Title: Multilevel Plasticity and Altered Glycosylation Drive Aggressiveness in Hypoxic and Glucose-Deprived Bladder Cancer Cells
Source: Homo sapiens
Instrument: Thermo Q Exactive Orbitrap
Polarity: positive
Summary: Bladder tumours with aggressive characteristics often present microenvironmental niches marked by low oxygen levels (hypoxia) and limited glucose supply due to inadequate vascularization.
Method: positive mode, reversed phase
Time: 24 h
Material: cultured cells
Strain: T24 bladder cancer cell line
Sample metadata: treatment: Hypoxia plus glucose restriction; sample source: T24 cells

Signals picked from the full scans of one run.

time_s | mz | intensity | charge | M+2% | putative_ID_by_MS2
641 | 136.016 | 4.5e5 | - | - |
643 | 282.221 | 8.1e5 | 1 | - |
643 | 135.979 | 4.7e5 | - | - |
647 | 228.196 | 5.8e6 | 1 | - | C13H26NO2+
647 | 226.180 | 2.8e6 | 1 | - | C13H24NO2+
647 | 113.108 | 1.5e6 | 1 | - | C6H13N2+
647 | 209.154 | 5.9e5 | - | - |
647 | 208.170 | 5.2e5 | - | - |
647 | 524.494 | 4.8e5 | - | - |
647 | 191.143 | 3.8e5 | - | - |
647 | 198.185 | 3.4e5 | - | - |
648 | 135.979 | 4.8e5 | - | - |
649 | 144.982 | 3.5e6 | - | - |
651 | 146.980 | 1.5e6 | 1 | - |
651 | 176.143 | 1.4e6 | - | - | C12H18N+
651 | 89.072 | 1.4e6 | 1 | - |
651 | 108.081 | 8.5e5 | 1 | - | C7H10N+
651 | 543.382 | 5.1e5 | - | - |
652 | 158.096 | 1.3e6 | - | - |
652 | 136.027 | 4.6e5 | - | - |
652 | 130.065 | 4.5e5 | - | - |
652 | 137.021 | 4.1e5 | - | - |
656 | 228.196 | 4.7e6 | 1 | - | C13H26NO2+
656 | 244.191 | 1.9e6 | 1 | - | C13H26NO3+
656 | 178.068 | 1.6e6 | 1 | - | C10H12NS+
656 | 192.084 | 1.5e6 | - | - | C11H14NS+
656 | 173.086 | 1.1e6 | - | - |
657 | 117.103 | 4.2e6 | - | - | C5H13N2O+
659 | 150.037 | 7.0e6 | 1 | - | C8H8NS+
659 | 137.025 | 4.5e6 | - | - |
659 | 136.064 | 4.4e5 | - | - |
660 | 138.017 | 1.9e6 | - | - |
660 | 212.020 | 5.6e5 | - | - |
660 | 595.490 | 3.5e5 | - | - |
661 | 89.072 | 1.3e6 | - | - |
661 | 519.459 | 8.0e5 | 1 | - | C34H63OS+
661 | 271.274 | 5.3e5 | - | - |
666 | 124.087 | 5.0e5 | - | - |
670 | 136.016 | 4.6e5 | - | - |
672 | 523.491 | 1.3e6 | - | - |
672 | 568.512 | 3.8e5 | - | - |
672 | 529.443 | 3.7e5 | - | - |
672 | 663.453 | 3.4e5 | 1 | - |
674 | 545.475 | 1.7e6 | - | - | C36H65OS+
674 | 547.491 | 1.4e6 | 1 | - |
674 | 521.475 | 1.4e6 | - | - |
674 | 557.474 | 1.3e6 | - | - |
674 | 569.474 | 8.3e5 | - | - |
674 | 509.475 | 7.5e5 | - | - |
674 | 511.491 | 4.5e5 | - | - |
674 | 567.459 | 4.2e5 | 1 | - |
674 | 544.463 | 4.0e5 | - | - |
675 | 135.980 | 4.3e5 | - | - |
679 | 136.022 | 6.2e7 | - | - | C7H6NS+
679 | 284.295 | 2.4e6 | 1 | - |
679 | 533.475 | 1.7e6 | 1 | - |
679 | 535.491 | 1.6e6 | - | - |
679 | 543.459 | 1.0e6 | - | - |
679 | 531.459 | 9.9e5 | 1 | - |
679 | 182.009 | 9.3e5 | - | - |
679 | 571.490 | 8.5e5 | - | - |
679 | 173.165 | 8.5e5 | - | - |
679 | 555.459 | 7.2e5 | - | - |
679 | 546.479 | 6.6e5 | - | - |
679 | 525.506 | 6.1e5 | - | - |
679 | 522.479 | 5.3e5 | - | - |
679 | 507.459 | 5.2e5 | - | - |
679 | 558.478 | 5.1e5 | - | - |
679 | 583.490 | 5.0e5 | - | - |
679 | 88.076 | 4.2e5 | - | - |
679 | 570.478 | 3.4e5 | - | - |
680 | 559.490 | 1.3e6 | 1 | - |
680 | 581.474 | 4.7e5 | - | - |
682 | 363.253 | 4.9e5 | 1 | - |
684 | 89.072 | 1.5e6 | - | - |
688 | 310.310 | 5.4e5 | - | - | C20H40NO+
690 | 536.494 | 6.8e5 | - | - |
699 | 136.064 | 4.4e5 | - | - |
700 | 136.016 | 3.9e5 | - | - |
709 | 136.028 | 3.4e5 | - | - |
713 | 136.017 | 4.4e5 | - | - |
714 | 138.077 | 2.0e6 | - | - | C5H8N5+
715 | 174.128 | 7.8e6 | 1 | - | 2,2,4-Trimethyl-1,2-dihydroquinoline, C12H15N [M+H]+
715 | 684.201 | 9.7e5 | - | - |
715 | 164.053 | 9.3e5 | - | - | C9H10NS+
717 | 195.123 | 4.5e5 | - | - |
730 | 136.064 | 4.5e5 | - | - |
731 | 136.026 | 4.0e5 | - | - |
731 | 136.017 | 3.9e5 | - | - |
737 | 135.979 | 4.6e5 | - | - |
745 | 776.230 | 4.9e5 | 1 | 59 |
748 | 536.165 | 1.5e6 | 1 | 31 |
750 | 136.063 | 4.7e5 | - | - |
757 | 391.284 | 1.7e7 | 1 | 4 |
757 | 149.023 | 1.0e7 | 1 | - |
757 | 413.266 | 1.2e6 | 1 | - |
757 | 121.029 | 4.3e5 | - | - |
757 | 167.034 | 3.6e5 | - | - |
757 | 429.240 | 3.5e5 | - | - |
760 | 685.202 | 6.3e5 | - | - |
763 | 371.315 | 9.2e5 | 1 | - | Di(2-ethylhexyl) adipate, C22H42O4 [M+H]+
764 | 89.072 | 1.5e6 | - | - |
771 | 686.200 | 4.5e5 | - | - |
773 | 401.341 | 4.9e5 | 1 | - | C27H45O2+
775 | 135.979 | 4.9e5 | - | - |
779 | 136.016 | 3.9e5 | - | - |
781 | 136.017 | 4.6e5 | - | - |
781 | 572.494 | 3.5e5 | - | - |
783 | 338.341 | 4.6e6 | 1 | 2 | C22H43NO [M+H]+
796 | 135.979 | 4.5e5 | - | - |
803 | 136.016 | 4.0e5 | - | - |
804 | 136.065 | 4.0e5 | - | - |
804 | 135.980 | 3.8e5 | - | - |
810 | 136.027 | 4.2e5 | - | - |
812 | 537.506 | 7.7e5 | 1 | - |
814 | 136.022 | 5.3e7 | - | - |
819 | 136.016 | 4.0e5 | - | - |
821 | 135.979 | 4.4e5 | - | - |
825 | 89.072 | 1.5e6 | 1 | - |
844 | 136.017 | 3.5e5 | - | - |
850 | 782.566 | 5.8e5 | - | - | C42H82NNaO8P+
854 | 136.016 | 4.1e5 | - | - |
860 | 136.022 | 5.3e7 | - | - | C7H6NS+
864 | 135.978 | 4.2e5 | - | - |
867 | 610.183 | 5.7e5 | 1 | - |
871 | 150.037 | 5.9e6 | - | - | C8H8NS+
871 | 787.602 | 4.5e5 | - | - |
871 | 808.582 | 4.4e5 | 1 | - |
879 | 136.016 | 4.4e5 | - | - |
890 | 135.979 | 4.5e5 | - | - |
903 | 136.012 | 3.5e5 | - | - |
906 | 136.014 | 4.1e5 | - | - |
908 | 136.022 | 5.2e7 | - | - | C7H6NS+
908 | 150.037 | 5.9e6 | - | - | C8H8NS+
913 | 561.506 | 5.1e5 | - | - |
921 | 786.598 | 9.1e5 | - | - | PC 36:2, C44H84NO8P [M+H]+
921 | 706.536 | 5.4e5 | - | - | PC 30:0, C38H76NO8P [M+H]+
921 | 135.980 | 4.4e5 | - | - |
923 | 136.016 | 4.2e5 | - | - |
925 | 136.017 | 4.3e5 | - | - |
930 | 185.115 | 4.3e5 | - | - |
930 | 199.130 | 3.8e5 | - | - |
931 | 151.035 | 4.3e6 | 1 | 14 |
931 | 163.123 | 4.2e6 | 1 | - |
931 | 220.935 | 3.9e6 | - | - |
931 | 288.922 | 3.6e6 | 1 | - |
931 | 104.107 | 2.6e6 | - | - |
931 | 118.123 | 2.5e6 | 1 | - | C6H16NO+
931 | 350.892 | 2.1e6 | - | - |
931 | 418.879 | 1.3e6 | - | - |
931 | 152.947 | 1.3e6 | - | - |
931 | 193.974 | 1.2e6 | - | - |
931 | 356.909 | 9.9e5 | - | - |
931 | 334.915 | 8.3e5 | - | - |
931 | 217.105 | 8.0e5 | - | - |
931 | 486.867 | 6.4e5 | - | - |
931 | 307.954 | 5.9e5 | - | - |
931 | 266.927 | 5.7e5 | - | - |
931 | 280.993 | 5.7e5 | - | - |
931 | 402.902 | 5.5e5 | - | - |
931 | 111.067 | 5.0e5 | - | - |
931 | 152.036 | 4.9e5 | - | - |
931 | 261.131 | 4.5e5 | - | - |
931 | 304.894 | 4.4e5 | - | - |
931 | 303.897 | 3.9e5 | - | - |
931 | 101.071 | 3.8e5 | - | - |
933 | 125.986 | 1.8e7 | 1 | - |
933 | 130.159 | 1.4e7 | 1 | - |
933 | 167.013 | 1.3e7 | 1 | - |
933 | 255.944 | 3.6e6 | 1 | - |
933 | 174.185 | 2.9e6 | 1 | - |
933 | 282.905 | 2.1e6 | - | - |
933 | 173.079 | 1.9e6 | 1 | - |
933 | 270.919 | 1.7e6 | - | - |
933 | 296.971 | 1.2e6 | - | - |
933 | 214.918 | 1.1e6 | - | - |
933 | 311.946 | 1.0e6 | - | - |
933 | 323.932 | 9.4e5 | - | - |
933 | 112.979 | 8.9e5 | - | - |
933 | 239.967 | 8.8e5 | - | - |
933 | 154.005 | 7.1e5 | - | - |
933 | 297.880 | 6.5e5 | - | - |
933 | 385.902 | 6.4e5 | - | - |
933 | 412.863 | 4.9e5 | - | - |
933 | 338.907 | 4.5e5 | - | - |
933 | 365.868 | 4.2e5 | - | - |
933 | 208.039 | 4.0e5 | - | - |
933 | 164.067 | 4.0e5 | - | - |
934 | 102.034 | 1.2e7 | - | - |
934 | 74.097 | 5.5e6 | 1 | - |
934 | 181.988 | 4.4e6 | 1 | - |
934 | 153.993 | 3.6e6 | 1 | - |
934 | 109.522 | 3.1e6 | - | - |
934 | 97.992 | 2.9e6 | - | - |
934 | 139.018 | 2.3e6 | 1 | - |
934 | 102.536 | 1.1e6 | - | - |
934 | 139.988 | 1.1e6 | - | - |
934 | 111.040 | 1.0e6 | - | - |
934 | 111.021 | 1.0e6 | - | - |
934 | 312.943 | 7.5e5 | - | - |
934 | 298.877 | 6.3e5 | - | - |
934 | 122.547 | 6.1e5 | - | - |
934 | 184.986 | 6.0e5 | - | - |
934 | 141.983 | 4.7e5 | - | - |
934 | 366.865 | 4.1e5 | - | - |
935 | 110.522 | 7.9e5 | - | - |
935 | 156.991 | 5.9e5 | - | - |
935 | 112.018 | 4.2e5 | - | - |
935 | 317.115 | 3.7e5 | - | - |
937 | 81.521 | 5.1e6 | - | - |
937 | 123.041 | 3.9e6 | 1 | 14 |
937 | 301.141 | 2.8e6 | 1 | - |
937 | 271.916 | 2.0e6 | 1 | - |
937 | 94.046 | 1.8e6 | - | - |
937 | 82.014 | 6.3e5 | - | - |
937 | 157.084 | 4.6e5 | - | - |
937 | 91.028 | 4.0e5 | - | - |
937 | 190.979 | 3.8e5 | - | - |
937 | 121.958 | 3.7e5 | - | - |
938 | 144.982 | 5.0e6 | 1 | 45 |
938 | 125.964 | 4.4e5 | - | - |
938 | 178.991 | 4.2e5 | - | - |
938 | 300.920 | 4.0e5 | - | - |
938 | 82.023 | 3.4e5 | - | - |
939 | 154.990 | 1.9e7 | - | - |
939 | 110.020 | 1.1e7 | - | - |
939 | 145.035 | 5.7e6 | 1 | 8 |
939 | 110.522 | 8.7e5 | - | - |
939 | 109.023 | 6.8e5 | - | - |
939 | 124.041 | 4.7e5 | - | - |
939 | 205.972 | 4.2e5 | - | - |
940 | 194.966 | 4.6e6 | - | - |
940 | 166.971 | 1.6e6 | - | - |
940 | 165.983 | 5.5e5 | - | - |
940 | 99.014 | 4.4e5 | - | - |
940 | 196.962 | 3.6e5 | - | - |
942 | 203.976 | 1.2e6 | - | - |
942 | 222.961 | 9.5e5 | - | - |
943 | 162.071 | 5.6e5 | - | - |
944 | 143.040 | 4.0e7 | 1 | - |
944 | 89.507 | 5.1e6 | - | - |
944 | 231.971 | 1.3e6 | - | - |
944 | 144.024 | 1.1e6 | - | - |
945 | 102.014 | 1.1e7 | - | - |
945 | 247.943 | 2.9e6 | - | - |
945 | 219.948 | 1.4e6 | - | - |
945 | 246.946 | 6.4e5 | - | - |
945 | 155.991 | 4.3e5 | - | - |
947 | 79.022 | 2.6e6 | - | - |
947 | 147.034 | 4.7e5 | - | - |
947 | 215.993 | 4.0e5 | - | - |
948 | 152.995 | 1.2e6 | - | - |
948 | 155.994 | 8.3e5 | - | - |
949 | 138.995 | 7.1e5 | - | - |
950 | 88.510 | 4.2e5 | - | - |
952 | 193.065 | 5.4e5 | - | - |
954 | 89.507 | 7.1e6 | - | - |
954 | 90.009 | 5.0e5 | - | - |
955 | 99.014 | 5.7e5 | - | - |
957 | 111.985 | 8.7e5 | - | - |
957 | 246.935 | 7.6e5 | - | - |
957 | 195.925 | 6.1e5 | - | - |
957 | 214.040 | 5.3e5 | - | - |
958 | 169.977 | 3.8e6 | 1 | - |
958 | 199.988 | 7.6e5 | - | - |
959 | 171.993 | 1.3e7 | 1 | - |
959 | 169.998 | 8.3e5 | - | - |
960 | 149.956 | 4.6e5 | - | - |
962 | 148.977 | 6.9e6 | - | - |
963 | 79.022 | 3.3e6 | - | - |
963 | 275.889 | 1.1e6 | - | - |
967 | 222.018 | 4.9e5 | - | - |
970 | 148.977 | 7.2e6 | - | - |
1019 | 79.022 | 2.4e6 | - | - |
1023 | 99.014 | 3.4e5 | - | - |
1045 | 148.977 | 4.1e6 | - | - |
